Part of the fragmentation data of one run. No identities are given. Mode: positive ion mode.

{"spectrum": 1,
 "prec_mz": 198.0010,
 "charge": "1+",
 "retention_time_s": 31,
 "Mz": [97.008, 100.076, 106.992, 125.003, 156.975, 158.003, 174.985, 175.984, 176.013, 179.990, 198.001],
 "i": [5, 4, 18, 36, 7, 18, 100, 7, 10, 3, 33]}

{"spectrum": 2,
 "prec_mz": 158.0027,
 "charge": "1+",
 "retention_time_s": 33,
 "Mz": [78.997, 96.972, 97.008, 106.992, 112.967, 117.959, 125.002, 158.003],
 "i": [18, 2, 40, 68, 5, 3, 100, 2]}

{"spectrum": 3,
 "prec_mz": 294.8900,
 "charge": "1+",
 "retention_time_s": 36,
 "Mz": [84.960, 90.948, 90.977, 99.935, 117.946, 118.943, 135.956, 136.953, 158.964, 163.951, 164.948, 193.947, 199.886, 200.882, 203.931, 221.942, 226.952, 227.881, 228.877, 230.919, 231.926, 245.891, 246.888, 249.936, 262.881, 271.870, 271.954, 272.867, 272.951, 289.880, 290.877],
 "i": [2, 4, 100, 2, 6, 6, 5, 6, 44, 3, 7, 4, 3, 6, 3, 9, 9, 7, 5, 3, 15, 10, 10, 27, 3, 4, 4, 11, 10, 7, 10]}

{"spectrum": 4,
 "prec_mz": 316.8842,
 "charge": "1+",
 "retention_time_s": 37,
 "Mz": [80.948, 82.945, 84.960, 90.977, 112.967, 113.964, 117.946, 131.974, 140.962, 140.972, 141.958, 158.973, 159.969, 163.965, 166.972, 168.966, 178.971, 194.966, 196.961, 222.961, 240.972, 243.864, 250.884, 250.909, 253.847, 265.872, 266.881, 270.870, 271.857, 275.866, 276.863, 293.874, 294.872, 294.939, 312.908, 312.950],
 "i": [100, 14, 22, 76, 14, 13, 7, 5, 19, 5, 22, 25, 20, 5, 6, 30, 23, 5, 7, 70, 15, 5, 7, 7, 23, 6, 5, 14, 43, 13, 46, 8, 40, 10, 14, 7]}

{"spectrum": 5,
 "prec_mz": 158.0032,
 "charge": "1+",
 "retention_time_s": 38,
 "Mz": [78.997, 97.008, 106.992, 125.002],
 "i": [10, 41, 45, 100]}

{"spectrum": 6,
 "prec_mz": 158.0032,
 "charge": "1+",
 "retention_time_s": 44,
 "Mz": [78.997, 84.960, 97.008, 106.992, 125.002, 148.018],
 "i": [11, 3, 41, 47, 100, 2]}

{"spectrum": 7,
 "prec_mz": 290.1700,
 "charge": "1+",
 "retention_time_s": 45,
 "Mz": [84.960, 138.055, 138.171, 144.066, 166.867, 190.945, 208.955, 209.079, 226.921, 226.966, 232.971, 234.919, 234.952, 238.892, 243.913, 244.930, 248.965, 248.988, 249.868, 250.888, 250.939, 252.931, 259.111, 262.914, 266.997, 272.943, 273.122, 274.107, 276.931, 280.929],
 "i": [13, 7, 3, 4, 7, 5, 50, 4, 100, 7, 4, 7, 6, 4, 4, 38, 5, 31, 6, 4, 7, 6, 5, 70, 32, 5, 15, 5, 17, 6]}

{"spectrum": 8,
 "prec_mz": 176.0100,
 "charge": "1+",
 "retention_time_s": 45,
 "Mz": [78.997, 84.960, 97.008, 106.992, 111.023, 113.964, 119.028, 125.003, 126.006, 128.951, 130.008, 135.926, 137.039, 146.961, 148.018, 153.937, 158.003, 176.013],
 "i": [9, 3, 40, 48, 4, 3, 8, 100, 2, 6, 3, 3, 81, 4, 5, 9, 25, 14]}

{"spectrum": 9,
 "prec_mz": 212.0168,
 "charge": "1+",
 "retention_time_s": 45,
 "Mz": [88.076, 94.065, 119.060, 137.039, 156.974, 158.990, 168.974, 170.990, 174.985, 175.985, 184.937, 189.001, 190.001, 194.006, 194.966, 198.001, 198.984, 202.948, 206.966, 212.017],
 "i": [2, 3, 4, 3, 3, 9, 3, 11, 39, 3, 4, 100, 8, 4, 9, 13, 5, 2, 3, 14]}

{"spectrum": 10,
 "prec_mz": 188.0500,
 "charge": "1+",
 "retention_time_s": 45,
 "Mz": [78.997, 97.008, 106.992, 120.024, 125.003, 130.008, 137.039, 147.023, 148.018, 156.974, 158.990, 164.961, 165.034, 165.985, 166.038, 170.990, 174.985, 188.049],
 "i": [15, 77, 8, 14, 18, 25, 10, 48, 37, 4, 12, 4, 100, 4, 5, 20, 48, 2]}

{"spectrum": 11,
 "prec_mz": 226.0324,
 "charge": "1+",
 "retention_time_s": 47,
 "Mz": [84.960, 100.112, 133.017, 144.997, 151.028, 158.990, 165.034, 166.971, 168.966, 168.994, 170.990, 173.006, 174.985, 175.985, 178.971, 184.937, 184.969, 185.006, 185.970, 186.979, 187.005, 189.001, 190.001, 194.006, 194.966, 202.948, 203.016, 204.016, 207.985, 208.955, 208.982, 209.165, 212.017, 212.932, 212.964, 226.033],
 "i": [8, 26, 6, 4, 5, 10, 5, 7, 9, 12, 10, 21, 19, 4, 10, 13, 46, 20, 14, 32, 4, 65, 5, 4, 85, 8, 100, 10, 4, 40, 27, 9, 18, 90, 5, 7]}

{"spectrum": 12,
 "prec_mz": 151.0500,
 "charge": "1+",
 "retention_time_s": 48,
 "Mz": [78.997, 92.900, 93.013, 97.008, 99.003, 100.024, 102.013, 105.003, 107.960, 111.023, 118.035, 119.028, 119.980, 120.024, 122.019, 123.023, 123.964, 124.055, 125.003, 128.019, 128.989, 133.044, 133.927, 134.039, 137.039, 137.990, 138.034, 146.030],
 "i": [14, 6, 8, 64, 2, 5, 3, 3, 8, 100, 2, 7, 2, 34, 3, 3, 7, 2, 3, 10, 35, 6, 4, 12, 57, 60, 35, 2]}

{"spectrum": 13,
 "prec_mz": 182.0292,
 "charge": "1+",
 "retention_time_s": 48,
 "Mz": [80.945, 90.948, 97.008, 97.969, 113.964, 116.966, 128.951, 130.982, 131.954, 131.974, 141.959, 144.998, 146.961, 156.998, 159.013, 159.969, 160.014, 175.008],
 "i": [3, 7, 3, 3, 100, 16, 4, 19, 2, 39, 18, 15, 2, 9, 99, 20, 12, 2]}

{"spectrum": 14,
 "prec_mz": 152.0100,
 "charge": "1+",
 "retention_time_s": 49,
 "Mz": [78.997, 84.960, 92.900, 93.013, 97.008, 99.003, 106.992, 107.960, 111.023, 113.019, 120.024, 121.008, 125.003, 125.039, 128.989, 134.039, 137.990, 138.034, 139.019, 139.035],
 "i": [9, 2, 3, 9, 50, 14, 9, 3, 100, 18, 14, 14, 21, 30, 13, 5, 22, 13, 24, 19]}

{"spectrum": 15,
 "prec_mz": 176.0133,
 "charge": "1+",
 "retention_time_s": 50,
 "Mz": [78.997, 90.948, 97.008, 106.992, 113.964, 119.028, 125.003, 126.006, 128.951, 130.008, 130.979, 132.995, 137.039, 146.961, 148.018, 148.990, 158.003, 176.013],
 "i": [7, 4, 32, 48, 2, 3, 100, 2, 6, 2, 2, 3, 34, 4, 4, 3, 25, 14]}

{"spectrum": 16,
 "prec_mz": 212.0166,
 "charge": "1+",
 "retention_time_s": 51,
 "Mz": [84.960, 88.076, 119.061, 130.982, 137.039, 156.975, 158.990, 168.975, 170.990, 171.013, 174.985, 175.985, 182.990, 184.969, 189.001, 190.000, 194.006, 194.966, 198.001, 198.985, 212.017],
 "i": [3, 7, 2, 3, 3, 4, 10, 14, 12, 5, 40, 3, 8, 8, 100, 8, 4, 20, 13, 20, 14]}

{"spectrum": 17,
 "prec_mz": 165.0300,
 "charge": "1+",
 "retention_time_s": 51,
 "Mz": [78.997, 88.953, 97.008, 106.992, 120.081, 125.003, 137.039, 143.002, 147.023, 148.017, 148.029, 165.034],
 "i": [15, 2, 90, 9, 3, 23, 11, 2, 45, 3, 2, 100]}

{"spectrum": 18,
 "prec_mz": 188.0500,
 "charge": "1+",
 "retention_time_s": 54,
 "Mz": [78.997, 83.049, 84.045, 97.008, 106.992, 111.044, 120.024, 125.003, 126.055, 126.955, 128.071, 130.008, 137.039, 144.966, 146.081, 147.023, 148.018, 156.975, 158.990, 164.997, 165.034, 166.039, 170.081, 170.990, 174.985],
 "i": [12, 2, 4, 70, 11, 4, 11, 24, 5, 7, 8, 21, 8, 4, 4, 45, 37, 4, 12, 3, 100, 6, 4, 22, 51]}

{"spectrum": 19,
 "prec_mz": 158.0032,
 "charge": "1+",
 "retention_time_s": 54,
 "Mz": [78.997, 97.008, 106.992, 125.002],
 "i": [12, 42, 50, 100]}

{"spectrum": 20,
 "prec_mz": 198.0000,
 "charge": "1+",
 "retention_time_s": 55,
 "Mz": [78.997, 97.008, 106.992, 125.003, 156.974, 158.003, 168.975, 174.985, 175.985, 176.013, 179.990, 184.969, 198.001],
 "i": [2, 9, 31, 61, 8, 33, 6, 100, 7, 19, 4, 10, 32]}

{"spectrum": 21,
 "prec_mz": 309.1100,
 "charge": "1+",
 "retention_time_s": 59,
 "Mz": [83.049, 95.049, 96.044, 98.060, 110.061, 111.044, 125.060, 136.076, 152.071, 168.065, 173.096, 177.092, 202.085, 205.028, 220.097, 222.961, 246.114, 247.107, 248.129, 258.938, 263.140, 263.986, 264.091, 265.119, 265.153, 268.922, 274.108, 280.899, 286.932, 291.097, 291.133, 292.080, 292.120, 293.112, 304.941, 309.107],
 "i": [4, 3, 3, 3, 3, 4, 4, 4, 3, 4, 3, 3, 3, 3, 5, 6, 3, 3, 3, 15, 3, 4, 3, 17, 3, 18, 3, 14, 100, 25, 14, 6, 6, 11, 3, 37]}

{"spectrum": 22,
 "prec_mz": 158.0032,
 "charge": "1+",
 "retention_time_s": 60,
 "Mz": [78.997, 97.008, 106.992, 125.002, 128.951, 146.961, 148.018],
 "i": [11, 42, 49, 100, 4, 2, 2]}

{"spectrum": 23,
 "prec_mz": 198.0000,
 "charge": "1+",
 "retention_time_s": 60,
 "Mz": [78.997, 97.008, 106.992, 125.003, 156.974, 158.003, 174.985, 175.985, 176.013, 179.990, 198.001],
 "i": [4, 13, 39, 81, 8, 48, 100, 7, 27, 4, 32]}

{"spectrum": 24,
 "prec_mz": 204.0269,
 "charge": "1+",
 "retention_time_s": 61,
 "Mz": [97.008, 105.935, 123.945, 125.003, 126.055, 126.091, 128.951, 135.946, 139.982, 146.961, 153.016, 163.940, 171.026, 173.006, 180.960, 181.011, 181.951, 182.011, 182.990, 198.970, 204.026],
 "i": [3, 3, 3, 6, 3, 3, 7, 3, 3, 5, 5, 16, 17, 5, 4, 100, 9, 11, 18, 3, 4]}

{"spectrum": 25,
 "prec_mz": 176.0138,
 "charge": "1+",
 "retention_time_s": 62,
 "Mz": [78.997, 97.008, 106.992, 125.003, 128.951, 130.008, 135.945, 146.961, 148.018, 153.956, 158.003, 171.026, 176.013],
 "i": [5, 24, 46, 100, 7, 2, 3, 5, 4, 2, 25, 4, 15]}

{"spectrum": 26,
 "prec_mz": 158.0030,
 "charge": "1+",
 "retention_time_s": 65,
 "Mz": [78.997, 97.008, 106.992, 125.002, 128.951, 135.945, 146.961],
 "i": [10, 41, 48, 100, 5, 2, 3]}

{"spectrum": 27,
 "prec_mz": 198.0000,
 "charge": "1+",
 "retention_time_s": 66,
 "Mz": [78.997, 97.008, 106.992, 125.003, 156.975, 158.003, 174.985, 175.984, 176.013, 179.990, 198.001],
 "i": [3, 11, 37, 75, 7, 40, 100, 6, 23, 4, 34]}

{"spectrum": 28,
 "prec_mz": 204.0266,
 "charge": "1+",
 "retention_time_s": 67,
 "Mz": [83.050, 90.948, 105.935, 106.992, 118.942, 123.945, 125.002, 126.092, 128.951, 135.945, 139.982, 144.065, 146.961, 153.016, 153.956, 154.086, 161.039, 163.941, 171.026, 173.006, 176.014, 180.960, 181.011, 181.951, 182.011, 182.990, 186.112, 204.026],
 "i": [2, 2, 8, 3, 2, 6, 7, 2, 13, 2, 9, 3, 10, 7, 2, 5, 2, 27, 14, 3, 3, 8, 100, 16, 12, 21, 2, 2]}

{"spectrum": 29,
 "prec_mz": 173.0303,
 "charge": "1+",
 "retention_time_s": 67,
 "Mz": [97.008, 99.003, 122.019, 128.071, 128.951, 132.004, 132.066, 148.977, 149.941, 150.014, 151.018],
 "i": [3, 10, 62, 4, 2, 23, 4, 2, 3, 100, 5]}

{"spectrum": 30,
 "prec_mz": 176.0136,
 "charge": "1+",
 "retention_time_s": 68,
 "Mz": [78.997, 97.008, 106.992, 125.003, 128.951, 130.008, 135.945, 146.961, 148.018, 153.956, 158.003, 176.013],
 "i": [5, 24, 47, 100, 9, 2, 4, 6, 4, 3, 24, 15]}

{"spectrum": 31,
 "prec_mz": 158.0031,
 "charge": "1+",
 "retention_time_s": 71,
 "Mz": [78.997, 97.008, 106.992, 125.002, 128.951, 135.945, 146.961, 148.018],
 "i": [11, 41, 49, 100, 6, 3, 4, 2]}

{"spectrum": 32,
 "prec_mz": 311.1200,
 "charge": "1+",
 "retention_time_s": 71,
 "Mz": [98.060, 124.075, 136.075, 138.054, 138.090, 159.079, 161.096, 187.074, 190.086, 191.070, 202.088, 204.103, 206.080, 232.096, 248.094, 248.129, 249.089, 249.125, 250.106, 251.103, 260.933, 265.117, 266.104, 266.145, 267.134, 270.917, 275.103, 276.086, 287.933, 288.928, 293.112, 294.099, 294.139, 295.127, 306.935, 311.122],
 "i": [9, 7, 6, 5, 6, 7, 5, 7, 6, 5, 5, 5, 7, 5, 8, 9, 7, 6, 7, 8, 27, 7, 9, 5, 9, 10, 8, 8, 6, 100, 42, 29, 6, 7, 5, 90]}

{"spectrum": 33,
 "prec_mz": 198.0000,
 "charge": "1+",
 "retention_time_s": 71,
 "Mz": [78.997, 97.008, 106.992, 125.003, 156.975, 158.003, 174.985, 175.984, 176.013, 179.990, 198.001],
 "i": [3, 9, 31, 63, 8, 37, 100, 7, 20, 4, 35]}

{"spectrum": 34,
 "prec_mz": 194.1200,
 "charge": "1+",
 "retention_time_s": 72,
 "Mz": [89.060, 107.049, 107.070, 109.959, 133.086, 135.044, 136.048, 142.978, 149.060, 150.977, 151.097, 156.987, 166.971, 168.974, 168.987, 170.973, 171.026, 184.968, 184.982, 194.118],
 "i": [39, 4, 2, 3, 10, 54, 7, 1, 1, 16, 3, 5, 30, 2, 3, 3, 2, 2, 8, 100]}

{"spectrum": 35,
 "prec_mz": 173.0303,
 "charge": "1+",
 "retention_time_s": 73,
 "Mz": [97.008, 99.003, 122.019, 128.071, 132.004, 132.065, 149.940, 150.014, 151.018],
 "i": [3, 11, 58, 4, 21, 4, 2, 100, 5]}

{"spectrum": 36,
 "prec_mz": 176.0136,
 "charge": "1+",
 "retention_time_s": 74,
 "Mz": [78.997, 97.008, 106.992, 125.003, 128.951, 135.945, 146.961, 148.018, 153.956, 158.003, 176.013],
 "i": [5, 23, 45, 100, 10, 4, 7, 3, 3, 25, 15]}

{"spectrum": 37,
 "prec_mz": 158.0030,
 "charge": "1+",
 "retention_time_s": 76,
 "Mz": [78.997, 97.008, 106.992, 125.002, 128.951, 135.945, 146.961, 148.018, 153.956],
 "i": [11, 40, 48, 100, 6, 3, 4, 2, 2]}

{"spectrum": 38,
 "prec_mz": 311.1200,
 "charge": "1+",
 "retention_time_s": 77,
 "Mz": [84.044, 94.059, 110.060, 111.080, 121.065, 122.060, 136.076, 149.060, 154.005, 163.076, 173.095, 178.086, 203.070, 204.102, 209.118, 220.098, 230.081, 237.112, 248.091, 249.123, 260.933, 262.944, 265.117, 266.067, 267.135, 270.918, 276.086, 288.928, 293.112, 293.145, 294.097, 294.133, 306.937, 311.122],
 "i": [4, 4, 6, 4, 5, 4, 4, 4, 4, 5, 4, 6, 4, 6, 5, 7, 6, 8, 8, 6, 20, 4, 5, 4, 17, 8, 7, 100, 27, 7, 27, 4, 8, 69]}

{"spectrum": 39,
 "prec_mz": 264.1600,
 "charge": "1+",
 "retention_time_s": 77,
 "Mz": [109.064, 111.044, 124.076, 126.055, 144.065, 171.036, 174.091, 176.108, 178.971, 192.101, 204.102, 218.117, 219.114, 220.044, 222.961, 223.919, 236.989, 240.972, 246.112, 247.072, 247.109, 264.159],
 "i": [1, 2, 2, 2, 10, 1, 2, 2, 2, 1, 2, 2, 1, 1, 32, 2, 2, 2, 2, 2, 18, 100]}

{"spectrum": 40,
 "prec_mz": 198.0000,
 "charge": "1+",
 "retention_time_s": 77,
 "Mz": [78.997, 97.008, 106.992, 125.003, 156.975, 158.003, 174.985, 175.984, 176.013, 179.990, 198.001],
 "i": [3, 9, 27, 58, 8, 32, 100, 7, 19, 4, 34]}

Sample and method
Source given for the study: environmental samples
Mass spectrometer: Q Exactive
Preparation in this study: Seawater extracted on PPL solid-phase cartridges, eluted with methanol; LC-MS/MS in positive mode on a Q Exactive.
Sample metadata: extract: PPL solid-phase extraction; material: seawater dissolved organic matter; method: positive mode
Project: Marine DOM Hawaii K-Bay Survey
Tags: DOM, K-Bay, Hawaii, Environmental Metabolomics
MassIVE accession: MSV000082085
